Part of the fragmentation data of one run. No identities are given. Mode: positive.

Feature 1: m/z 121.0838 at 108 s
76.0215|0.12 78.0435|0.08 79.0529|0.15 80.0455|0.07 80.0523|0.08 86.9043|0.07 91.0535|1.00 91.0636|0.22 92.0568|0.15 94.0640|0.55 95.0482|0.08 104.0491|0.26 105.0664|0.16 106.0660|0.08

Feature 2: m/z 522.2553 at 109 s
84.0457|0.10 94.0650|0.10 121.0724|0.13 126.0552|0.32 163.0600|0.15 232.1030|0.11 232.1145|0.09 238.0745|0.09 250.1213|0.23 250.1370|0.09 255.0958|1.00 255.1107|0.30 268.1249|0.37 351.0936|0.06

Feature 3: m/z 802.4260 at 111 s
94.0653|0.04 121.0755|0.16 232.1070|0.14 233.1111|0.05 250.1181|0.94 250.1442|0.12 251.1203|0.12 268.1287|1.00 268.1516|0.16 268.1791|0.06 269.1365|0.18 535.2482|0.36 536.2515|0.13 536.2571|0.11

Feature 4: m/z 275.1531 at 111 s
114.0561|0.21 130.0498|1.00 130.0638|0.18 148.9892|0.27 151.0020|0.21 164.0657|0.43 174.9889|0.26 175.1231|0.24 176.9831|0.46 192.0634|0.42 194.9977|0.27 216.0834|0.22 238.0696|0.99 240.1048|0.22

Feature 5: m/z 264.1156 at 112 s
84.0437|0.41 89.0372|0.96 90.0419|0.93 94.0652|0.77 105.0359|0.46 121.0769|0.55 130.0830|0.36 138.0785|0.42 139.0858|0.43 153.0643|0.39 176.0342|0.40 176.9713|0.53 176.9853|1.00 216.1006|0.39

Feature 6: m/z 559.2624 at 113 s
94.0643|0.23 121.0760|0.24 122.0762|0.06 130.0507|0.09 187.0868|0.04 232.1053|0.25 233.1102|0.10 250.1184|0.73 251.1180|0.12 268.1291|1.00 269.1308|0.19 274.0864|0.03 290.1088|0.19 290.1253|0.06

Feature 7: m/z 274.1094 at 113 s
84.0435|0.46 97.0290|0.46 109.0297|0.14 127.0457|0.16 130.0508|0.66 148.9862|0.15 154.0521|0.20 164.0766|0.15 174.9895|0.18 176.9842|0.75 192.0662|0.27 194.9933|0.16 203.0006|0.20 238.0720|1.00

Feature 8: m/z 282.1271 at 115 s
81.0329|0.15 84.0443|1.00 108.0441|0.50 120.0458|0.25 130.0495|0.69 131.0584|0.15 136.0382|0.29 137.0469|0.29 147.0914|0.20 153.0656|0.57 175.0507|0.16 175.0863|0.68 219.0747|0.58 265.0792|0.24

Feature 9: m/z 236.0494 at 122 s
99.0398|0.27 99.9085|0.29 106.9895|0.59 118.0834|0.56 125.0052|0.59 131.0713|0.31 136.9724|0.26 144.9577|0.28 167.0506|0.30 171.0092|0.26 176.9838|1.00 177.0899|0.26 193.0267|0.92 206.9497|0.28

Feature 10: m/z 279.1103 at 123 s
136.9526|0.21 148.9898|0.12 149.0062|0.12 149.0230|0.82 149.0456|0.15 153.9543|0.18 154.0789|0.15 163.9762|0.29 176.9845|1.00 179.0012|0.24 194.9913|0.16 219.0563|0.22 222.0946|0.17 238.0466|0.20

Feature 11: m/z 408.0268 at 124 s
90.9499|0.19 161.9618|0.20 162.9703|0.21 179.9691|0.34 190.9650|0.32 205.9759|0.17 207.9666|0.71 208.9712|0.20 225.9744|0.72 290.9823|0.24 305.9883|0.14 307.9838|0.69 308.9866|0.48 325.9920|1.00

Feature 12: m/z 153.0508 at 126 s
81.0078|0.08 82.0396|0.03 105.0327|0.02 108.0331|0.03 110.0349|1.00 110.0681|0.03 111.0378|0.05 113.9433|0.02 120.0511|0.03 128.0472|0.19 136.0158|0.23 137.0172|0.04 138.0224|0.02

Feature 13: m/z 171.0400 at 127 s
74.9124|0.05 81.0354|0.15 85.0791|0.21 96.0688|0.08 97.0282|1.00 110.0376|0.13 111.0516|0.10 120.9501|0.08 124.0797|0.08 125.0232|0.50 125.0381|0.12 132.9550|0.12 139.0404|0.09 155.9728|0.09

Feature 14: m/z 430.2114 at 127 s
84.0431|0.30 120.0434|0.15 120.0612|0.09 121.0782|0.14 136.0628|0.41 137.0718|0.28 172.0417|0.08 175.0888|0.25 231.9876|0.09 238.1107|0.09 249.0865|0.48 266.1123|1.00 266.1537|0.21 267.1043|0.11

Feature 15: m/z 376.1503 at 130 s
141.0490|0.32 143.0503|0.25 143.0583|0.23 158.0722|0.45 184.0499|0.52 184.0658|0.25 186.0626|0.36 203.0937|0.23 230.0560|0.74 231.0677|0.24 247.0829|1.00 247.1009|0.29 287.1078|0.27 313.0985|0.46

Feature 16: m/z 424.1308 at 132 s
84.0432|0.09 114.0014|0.18 156.0116|0.20 174.0208|0.11 186.0226|0.10 189.0313|0.08 192.0325|0.59 214.0162|0.24 259.0380|0.71 260.0224|0.27 277.0490|0.41 295.0596|1.00 296.0604|0.15 349.0691|0.40

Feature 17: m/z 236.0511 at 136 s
106.9926|0.22 107.0077|0.15 125.0015|0.61 125.0128|0.24 134.9749|0.15 137.0942|0.15 148.9904|0.15 154.9650|0.17 172.0609|0.22 173.0572|0.15 176.9850|1.00 179.1083|0.14 193.0285|0.54 194.9932|0.34

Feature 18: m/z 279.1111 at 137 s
135.9450|0.34 136.9532|0.33 148.9871|0.35 149.0242|1.00 150.0263|0.47 153.9547|0.52 158.9716|0.22 176.9853|0.88 176.9969|0.34 179.0012|0.68 194.9962|0.40 195.9962|0.41 196.0065|0.29 219.0580|0.48

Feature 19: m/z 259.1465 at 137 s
84.0419|0.04 84.0811|0.76 85.0817|0.04 114.0540|0.08 122.0958|0.02 140.0703|0.02 149.1099|0.02 168.0993|0.06 170.0819|0.03 195.1119|0.35 196.1151|0.03 213.1231|1.00 214.1275|0.16 257.1135|0.02

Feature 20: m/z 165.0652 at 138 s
91.0522|0.36 95.0492|0.64 96.0514|0.14 103.0530|0.09 107.0595|0.23 109.0619|0.06 119.0484|0.42 119.0557|0.37 120.0523|0.10 123.0432|1.00 123.0646|0.06 132.0423|0.05 147.0433|0.17 148.0409|0.05

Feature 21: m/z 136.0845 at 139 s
79.0592|0.02 89.0393|0.03 91.0544|1.00 92.0592|0.04 105.0404|0.03 107.0489|0.16 109.0635|0.02 117.0554|0.04 118.0666|0.03 119.0497|0.15 120.0528|0.03

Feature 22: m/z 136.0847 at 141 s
77.0390|0.02 91.0539|1.00 92.0577|0.03 94.0410|0.04 107.0480|0.19 109.0662|0.02 118.0636|0.06 119.0486|0.16 120.0556|0.02

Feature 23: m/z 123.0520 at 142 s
77.0392|0.09 77.1011|0.05 81.0346|0.07 93.0722|0.07 94.0420|0.11 94.0643|0.21 95.0487|1.00 95.0638|0.17 96.0448|0.09 96.0547|0.15 103.0559|0.06 105.0421|0.09 119.0686|0.07 121.0326|0.09

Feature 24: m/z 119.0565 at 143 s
85.1000|0.04 89.0378|0.08 90.9533|0.07 91.0535|1.00 92.0501|0.04 92.0692|0.05 104.8884|0.05

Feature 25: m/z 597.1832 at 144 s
153.0766|0.15 182.0799|0.44 192.0101|0.24 202.0614|0.14 229.0499|0.15 254.0100|0.22 254.0222|0.15 293.1423|0.14 372.0730|0.16 417.0583|0.32 417.0777|1.00 417.1683|0.18 418.0685|0.32 458.1026|0.23

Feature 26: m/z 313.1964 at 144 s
86.0968|0.25 91.0538|0.28 95.0471|0.10 119.0491|0.30 123.0448|0.44 132.1019|0.16 133.1030|0.04 136.0757|0.70 147.0416|0.24 165.0554|1.00 166.0572|0.09 182.0813|0.89 182.1144|0.13 183.0850|0.12

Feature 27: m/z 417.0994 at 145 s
86.0964|1.00 131.0520|0.61 132.1003|0.57 136.0370|0.50 138.1268|0.56 148.0632|0.50 171.0892|0.65 193.9922|0.50 200.0925|0.48 266.9903|0.72 267.1930|0.48 305.1757|0.74 306.1499|0.46 346.1260|0.54

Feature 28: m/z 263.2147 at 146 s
86.0959|0.68 87.1001|0.06 108.0432|0.09 126.0570|0.04 130.0493|0.06 132.1018|1.00 133.1056|0.11 136.9543|0.05 159.9660|0.06 164.0353|0.05 176.9849|0.06 182.0469|0.07 188.0660|0.05 200.0752|0.04

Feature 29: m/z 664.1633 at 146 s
132.1009|0.17 136.0607|1.00 182.0801|0.31 183.0531|0.18 250.0895|0.22 348.0621|0.33 348.0739|0.27 349.0948|0.17 349.9729|0.21 428.0375|0.68 524.0684|0.47 542.0580|0.57 542.0760|0.76 543.0710|0.40

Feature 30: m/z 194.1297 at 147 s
72.9368|0.26 77.0366|0.30 82.0590|0.09 102.9487|0.17 107.0513|1.00 113.0350|0.24 118.0401|0.23 123.0586|0.14 135.0443|0.36 135.0532|0.25 136.0727|0.22 138.0674|0.28 146.0972|0.18 161.0239|0.24

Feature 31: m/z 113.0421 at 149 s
74.9349|0.14 95.0199|0.13 95.8843|0.14 96.0087|1.00 96.0251|0.31 107.0125|0.34

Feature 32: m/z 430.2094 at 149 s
94.0646|0.33 121.0735|0.19 130.0492|0.17 136.0589|0.21 250.1165|0.15 266.1135|0.18 328.1266|0.16 332.1595|0.13 346.1382|0.38 358.1428|0.15 376.1457|0.41 394.1622|1.00 395.1635|0.16 412.1675|0.23

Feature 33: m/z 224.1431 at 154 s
77.0379|0.07 91.0538|0.54 93.0696|0.48 93.0825|0.09 99.0672|0.09 103.0544|0.16 114.0397|0.10 121.0678|0.31 121.0807|0.16 145.0794|0.09 149.1044|0.08 165.0528|1.00 205.0119|0.08 222.1202|0.08

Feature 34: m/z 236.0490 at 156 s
125.0020|0.96 146.0595|0.30 147.0257|0.26 148.9911|0.25 152.9989|0.24 159.0776|0.25 165.0307|0.24 174.0938|0.24 175.0193|0.42 176.9846|1.00 192.0667|0.96 192.0703|0.60 193.0576|0.47 196.0358|0.24

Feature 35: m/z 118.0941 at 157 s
88.9349|0.68 90.8613|0.15 91.0547|1.00 91.8651|0.20 92.0882|0.17 105.0390|0.58 116.0759|0.55

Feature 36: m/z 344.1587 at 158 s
119.0511|0.13 123.0434|0.12 148.0723|0.11 148.0790|0.10 165.0508|0.14 182.0814|0.23 182.0919|0.09 194.0838|0.08 280.1151|0.35 298.1313|0.09 308.1101|0.66 309.1158|0.11 326.1212|1.00 327.1236|0.20

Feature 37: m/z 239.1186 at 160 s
84.0448|0.60 108.0444|0.07 109.0512|0.04 110.0605|1.00 111.0641|0.08 130.0495|0.32 175.0903|0.04 176.0718|0.05 193.0966|0.05 194.0806|0.03 221.0921|0.04 222.0757|0.62 222.1015|0.03 223.0799|0.09

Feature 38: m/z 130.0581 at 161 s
71.0547|0.04 83.0563|0.25 84.0459|1.00 84.0834|0.21

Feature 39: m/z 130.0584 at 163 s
84.0439|1.00 86.0968|0.36 87.9607|0.07 88.9252|0.06 89.8906|0.07

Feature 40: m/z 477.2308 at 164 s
84.0445|0.12 110.0597|0.42 130.0502|0.10 193.0971|0.05 222.0751|0.22 222.0952|0.02 223.0789|0.02 239.1033|1.00 239.1331|0.08 240.1051|0.14

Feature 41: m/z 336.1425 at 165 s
84.0430|0.19 84.0507|0.17 108.0426|0.24 144.0448|0.32 145.0519|0.42 146.0588|0.70 161.0672|0.20 161.0764|0.17 162.0547|0.45 190.0494|1.00 191.0556|0.49 207.0784|0.40 227.0788|0.22 318.1110|0.34

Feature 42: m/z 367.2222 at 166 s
84.0802|1.00 85.0844|0.28 107.0711|0.29 129.0949|0.46 129.1037|0.62 130.0498|0.25 186.1166|0.32 204.1348|0.50 205.1456|0.29 215.9714|0.27 220.0580|0.31 281.0781|0.28 339.0116|0.30 367.2211|0.85

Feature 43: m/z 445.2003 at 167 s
118.0654|0.38 129.0662|0.41 146.0611|0.47 162.0482|0.38 162.0582|0.46 162.0726|0.35 164.0690|0.72 196.0894|0.28 226.0806|0.33 238.1166|1.00 255.1103|0.75 256.1251|0.59 300.9172|0.29 383.1717|0.40

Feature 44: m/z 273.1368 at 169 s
83.0604|0.21 88.9718|0.39 162.0766|0.23 165.0740|0.24 174.9902|0.23 176.9820|0.57 190.9636|0.21 194.9991|0.29 213.0858|0.21 214.0729|1.00 229.1356|0.21 238.0635|0.22 257.0861|0.29 271.1095|0.32

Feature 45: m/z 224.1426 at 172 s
84.0427|0.08 91.0546|0.29 93.0697|0.68 119.0518|0.07 119.0802|0.07 121.0679|0.25 122.0343|0.13 142.0202|0.08 154.0535|0.08 162.0551|0.07 165.0553|1.00 166.0587|0.18 167.0467|0.07 221.9788|0.08

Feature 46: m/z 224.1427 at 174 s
77.0379|0.15 91.0558|0.68 92.0615|0.41 93.0700|0.62 95.0491|0.23 102.0498|0.16 104.0560|0.16 118.0351|0.15 121.0650|0.73 136.0512|0.14 149.0259|0.15 162.9743|0.14 165.0539|1.00 165.0653|0.31

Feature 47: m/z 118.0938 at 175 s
72.9486|0.25 90.9460|0.44 105.1269|0.50 115.0572|1.00

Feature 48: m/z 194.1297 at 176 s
77.0392|0.17 81.0360|0.17 105.0453|0.19 105.0688|0.20 107.0489|0.93 118.0667|0.22 123.0094|0.16 124.9987|0.19 135.0450|1.00 135.0603|0.17 135.9709|0.17 136.0502|0.35 138.0639|0.54 139.0729|0.18

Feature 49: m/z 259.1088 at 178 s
84.0442|1.00 102.0568|0.20 130.0495|0.63 131.1148|0.18 136.9524|0.08 148.0597|0.33 153.9554|0.08 158.9772|0.09 159.9697|0.16 167.0801|0.31 176.9833|0.26 185.9837|0.09 195.0811|0.16 197.1290|0.32

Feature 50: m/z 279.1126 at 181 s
108.9569|0.14 118.9422|0.16 136.9526|0.19 148.9897|0.19 149.0218|1.00 153.9539|0.31 158.9744|0.38 163.9725|0.17 176.9839|0.87 177.9915|0.17 194.9957|0.48 201.0467|0.24 202.9996|0.15 219.0599|0.36

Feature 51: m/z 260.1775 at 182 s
84.0448|0.28 114.0910|0.59 130.0482|0.10 131.1173|0.63 131.9729|0.09 138.0913|0.26 153.9539|0.15 155.1163|0.33 176.9822|0.23 197.1287|1.00 198.1343|0.16 242.1496|0.09 243.1350|0.46 243.1658|0.09

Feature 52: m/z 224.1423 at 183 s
77.0446|0.06 78.0570|0.06 91.0545|0.28 92.9481|0.07 93.0691|0.34 94.0687|0.11 111.0629|0.06 119.0477|0.10 121.0650|0.14 141.0895|0.06 141.9545|0.07 165.0547|1.00 166.0624|0.14 201.0204|0.06

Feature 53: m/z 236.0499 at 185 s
125.0016|0.48 125.0193|0.20 136.9521|0.32 144.0965|0.23 146.0603|0.54 151.9800|0.21 152.9967|0.43 153.9806|0.37 162.9677|0.36 175.0170|0.42 176.9859|1.00 178.9628|0.19 193.0253|0.29 201.0464|0.20

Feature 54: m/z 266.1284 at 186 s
84.0440|1.00 99.0885|0.31 130.0480|0.28 134.9740|0.50 136.0637|0.24 136.9508|0.24 137.0693|0.44 137.0767|0.41 156.9608|0.28 164.9757|0.28 172.0919|0.28 178.9990|0.69 221.0947|0.34 230.1214|0.32

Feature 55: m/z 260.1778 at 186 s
84.0439|0.39 96.0454|0.22 114.0909|1.00 115.0943|0.08 131.1184|0.62 137.1056|0.11 138.0910|0.08 155.1229|0.13 159.9689|0.11 176.9847|0.11 197.1284|0.91 243.1322|0.38 243.1545|0.08 244.1346|0.16

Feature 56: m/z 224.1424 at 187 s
91.0519|0.51 91.0599|0.13 93.0603|0.16 93.0698|1.00 95.0482|0.12 102.0464|0.17 107.0521|0.11 114.9521|0.11 121.0656|0.56 122.0621|0.11 149.0213|0.20 165.0555|0.64 165.0707|0.44 178.1201|0.11

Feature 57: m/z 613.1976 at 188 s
85.0385|0.12 130.0511|0.18 177.0328|0.63 179.0504|0.21 185.0379|0.21 211.0208|0.11 231.0434|1.00 235.0221|0.33 265.0287|0.13 355.0727|0.35 484.1135|0.64 485.1149|0.22 538.1203|0.10 613.2062|0.15

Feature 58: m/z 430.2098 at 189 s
84.0436|0.08 104.0514|0.08 121.0755|0.48 130.0520|0.04 136.0613|0.03 137.0700|0.11 186.1067|0.04 187.0826|0.05 203.0818|0.04 232.1088|0.32 233.0883|0.08 250.1193|1.00 251.1227|0.09 266.1134|0.19

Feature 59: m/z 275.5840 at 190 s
136.9538|0.20 148.9892|0.23 153.9537|0.19 158.9730|0.14 176.9713|0.23 176.9834|1.00 176.9967|0.20 177.9841|0.19 194.9942|0.23 195.0048|0.12 199.9989|0.14 202.9981|0.12 203.0199|0.11 236.0338|0.17

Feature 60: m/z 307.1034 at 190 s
84.0444|1.00 85.0389|0.20 130.0499|0.96 131.0450|0.17 142.0490|0.16 162.0212|0.21 177.0332|0.76 179.0477|0.40 185.0391|0.21 231.0439|0.75 233.0590|0.18 235.0197|0.48 243.0430|0.20 257.0770|0.30

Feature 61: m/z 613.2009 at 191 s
130.0486|0.08 131.0465|0.07 177.0329|0.56 179.0474|0.13 185.0390|0.11 231.0424|1.00 232.0436|0.08 235.0202|0.21 288.0662|0.08 355.0719|0.25 484.1180|0.51 485.1230|0.13 486.1080|0.09 538.1258|0.08

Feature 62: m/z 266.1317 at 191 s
84.0442|1.00 92.0490|0.76 109.0762|0.13 120.0444|0.65 121.0521|0.32 130.0494|0.56 130.0648|0.15 131.0586|0.15 137.0706|0.96 147.0913|0.18 175.0869|0.91 203.0816|0.52 248.1003|0.15 249.0906|0.10

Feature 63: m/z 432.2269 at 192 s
84.0430|0.06 104.0494|0.07 121.0768|0.47 137.0724|0.04 186.1040|0.09 187.0841|0.07 232.1096|0.30 233.0969|0.07 233.1125|0.04 250.1180|1.00 250.1645|0.06 251.1216|0.13 266.1114|0.10 430.1793|0.06

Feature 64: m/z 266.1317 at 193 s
84.0445|0.75 92.0497|0.59 109.0750|0.10 120.0450|0.46 121.0517|0.29 130.0506|0.37 130.0662|0.08 137.0704|1.00 138.0739|0.10 147.0910|0.23 175.0862|0.75 203.0806|0.43 248.1028|0.16 249.0856|0.11

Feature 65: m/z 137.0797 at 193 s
92.0485|1.00 94.0405|0.09 95.0676|0.17 97.0149|0.16 105.0406|0.18 108.0506|0.09 108.0674|0.27 109.0650|0.12 112.0459|0.14 120.0445|0.24 121.0528|0.15

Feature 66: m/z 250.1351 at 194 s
89.0401|0.27 91.0540|0.38 92.0495|1.00 93.0516|0.39 94.0628|0.39 120.0462|0.30 122.0280|0.26 129.0653|0.28 129.0811|0.28 131.0606|0.49 175.0859|0.86 185.0639|0.49 186.0539|0.37 203.0820|0.25

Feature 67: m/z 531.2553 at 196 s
84.0443|0.06 92.0499|0.03 121.0509|0.02 130.0501|0.04 137.0712|0.20 147.0913|0.03 175.0866|0.10 203.0804|0.08 248.1019|0.05 249.0866|0.06 266.1132|1.00 266.1473|0.05 267.1161|0.14

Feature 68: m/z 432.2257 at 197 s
84.0446|0.04 104.0576|0.02 121.0758|0.36 122.0769|0.06 186.1055|0.05 187.0872|0.12 232.1072|0.21 233.0903|0.06 250.1183|1.00 251.1241|0.13 252.1191|0.03 266.1130|0.05

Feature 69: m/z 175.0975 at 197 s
88.0152|0.23 91.0526|0.27 92.0532|0.41 104.0451|0.21 124.9994|0.43 129.1001|0.24 130.0567|0.24 130.0663|0.37 131.0570|0.53 131.0658|0.62 131.1221|0.27 147.0906|0.44 166.9952|0.25 175.0981|1.00

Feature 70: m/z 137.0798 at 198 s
91.0409|0.08 92.0177|0.09 92.0485|1.00 93.0338|0.09 93.0541|0.16 93.0573|0.24 93.0591|0.15 108.0714|0.25 109.0810|0.10 120.0446|0.52 121.0478|0.07 121.0562|0.10 121.0680|0.09 121.0832|0.09

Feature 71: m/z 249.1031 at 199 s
92.0484|0.40 120.0447|0.15 121.0750|0.17 121.0821|0.15 129.0659|0.35 130.0524|0.13 131.0616|0.24 135.0514|0.16 175.0847|1.00 176.0867|0.16 202.0921|0.13 203.0831|0.27 232.1042|0.14 233.0941|0.17

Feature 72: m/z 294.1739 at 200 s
86.0988|0.13 87.0293|0.09 144.0992|0.08 167.0810|0.12 212.1304|0.08 220.0829|0.06 230.1425|0.58 248.1498|0.22 258.1317|0.76 259.1342|0.22 276.1422|1.00 276.2262|0.10 277.1403|0.14 277.1518|0.09

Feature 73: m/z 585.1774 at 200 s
174.9982|0.29 211.0189|0.34 248.1024|0.22 266.1126|1.00 293.0347|0.24 312.0200|0.32 321.0391|0.38 338.0369|0.49 402.0953|0.25 403.0721|0.22 420.0929|0.34 420.0972|0.38 566.1337|0.23 567.1276|0.53

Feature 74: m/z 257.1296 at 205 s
84.0419|0.24 97.1144|0.21 148.0781|0.32 148.9907|0.32 176.0057|0.22 176.9853|1.00 179.0140|0.23 188.9226|0.36 190.9838|0.30 194.9912|0.23 199.9994|0.22 222.0731|0.39 240.0848|0.25 257.1290|0.32

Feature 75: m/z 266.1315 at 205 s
84.0440|0.72 92.0484|0.51 109.0756|0.08 120.0441|0.54 121.0520|0.24 130.0489|0.27 130.0643|0.10 131.0572|0.13 137.0711|1.00 147.0928|0.25 175.0861|0.86 203.0814|0.57 248.1012|0.11 249.0874|0.12

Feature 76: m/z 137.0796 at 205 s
92.0486|1.00 107.0616|0.23 114.0430|0.29 115.1541|0.06 120.0477|0.20 122.9754|0.11 125.9590|0.23

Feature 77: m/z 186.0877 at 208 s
84.9616|0.20 91.0540|0.29 112.0654|0.27 112.0750|0.84 113.0773|0.23 114.9613|0.33 117.9819|0.20 118.9667|0.23 133.9754|0.21 140.0708|1.00 147.9794|0.20 148.9586|0.42 151.0774|0.20 175.1193|0.22

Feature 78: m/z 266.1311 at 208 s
84.0442|0.70 92.0477|0.35 120.0426|0.41 121.0488|0.12 130.0511|0.22 136.0503|0.10 137.0705|1.00 143.0280|0.12 168.0595|0.11 175.0873|0.45 176.0896|0.24 203.0719|0.14 203.0832|0.48 248.1062|0.16

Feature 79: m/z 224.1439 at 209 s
81.0346|0.13 91.0550|0.63 93.0713|0.64 103.0533|0.34 106.9903|0.13 107.0473|0.14 118.0351|0.23 121.0648|1.00 122.0401|0.15 127.1283|0.13 135.0407|0.12 149.0259|0.14 165.0546|0.98 166.0717|0.22

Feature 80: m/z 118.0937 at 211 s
83.9333|0.59 91.9340|0.89 105.9667|1.00

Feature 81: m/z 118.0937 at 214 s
86.9799|0.29 89.0378|1.00 92.0486|0.71

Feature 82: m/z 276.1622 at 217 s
135.9446|0.15 136.9526|0.09 149.0260|0.18 151.9731|0.10 153.9644|0.12 156.9779|0.09 158.9725|0.27 176.9833|1.00 177.0000|0.31 177.9849|0.21 193.0019|0.09 194.9931|0.36 202.9983|0.34 236.0339|0.24

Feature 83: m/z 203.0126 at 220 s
84.9604|0.55 94.0420|0.24 97.9702|0.27 110.0216|0.25 114.0495|0.26 114.9636|0.55 125.9590|0.26 136.9580|0.26 150.9551|0.40 151.0021|0.32 154.9620|0.48 158.9753|0.26 159.9696|1.00 185.0363|0.26

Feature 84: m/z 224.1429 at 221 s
79.0536|0.16 91.0525|0.40 93.0696|0.74 94.0806|0.08 103.0572|0.11 105.0437|0.09 110.0521|0.08 110.0641|0.16 121.0668|0.22 138.0512|0.10 165.0549|1.00 166.0569|0.10 172.0798|0.08 201.0182|0.08

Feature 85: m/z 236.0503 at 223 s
85.0661|0.15 116.9764|0.12 118.0967|0.16 125.0015|1.00 136.9526|0.13 148.9773|0.15 149.9580|0.16 151.0623|0.14 152.9971|0.29 162.0220|0.13 176.9826|0.45 180.0992|0.15 193.0280|0.47 196.0008|0.20

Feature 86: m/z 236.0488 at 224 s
97.0086|0.59 125.0016|0.44 125.9589|0.33 153.9832|0.25 161.9986|0.24 162.9648|0.42 165.0355|0.38 175.0213|0.73 176.9755|0.45 176.9863|1.00 193.0303|0.48 195.0126|0.26 198.9162|0.26 218.1026|0.62

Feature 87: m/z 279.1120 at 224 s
135.9439|0.14 136.9516|0.34 148.9955|0.33 149.0224|0.59 153.9550|0.78 162.9810|0.13 163.9768|0.22 176.9844|1.00 177.0052|0.17 178.9951|0.26 194.9962|0.28 202.9978|0.33 203.0030|0.28 219.0589|0.21

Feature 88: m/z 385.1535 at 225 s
88.0204|0.41 97.0294|0.17 129.0496|0.11 134.0264|0.60 134.0463|0.11 136.0606|1.00 161.0433|0.14 179.0386|0.12 198.8817|0.11 202.1070|0.11 213.9805|0.11 223.9148|0.17 250.0739|0.15 336.3756|0.12

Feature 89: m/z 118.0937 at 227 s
71.9284|0.50 72.6495|1.00 98.6349|0.58

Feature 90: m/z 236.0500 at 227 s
106.9950|0.27 117.9577|0.30 125.0016|0.38 127.1265|0.15 133.9595|0.15 134.9891|0.15 135.9654|0.16 153.0065|0.15 153.9607|0.22 175.0154|0.61 176.9830|1.00 193.0282|0.49 194.9888|0.39 194.9952|0.50

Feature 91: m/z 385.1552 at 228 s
88.0213|0.33 134.0276|0.91 134.0499|0.06 135.0309|0.11 136.0226|0.06 136.0612|1.00 161.0083|0.06 162.0804|0.06 205.9840|0.06 232.0613|0.06 244.9839|0.06 250.0759|0.15 250.0971|0.11 311.8600|0.06
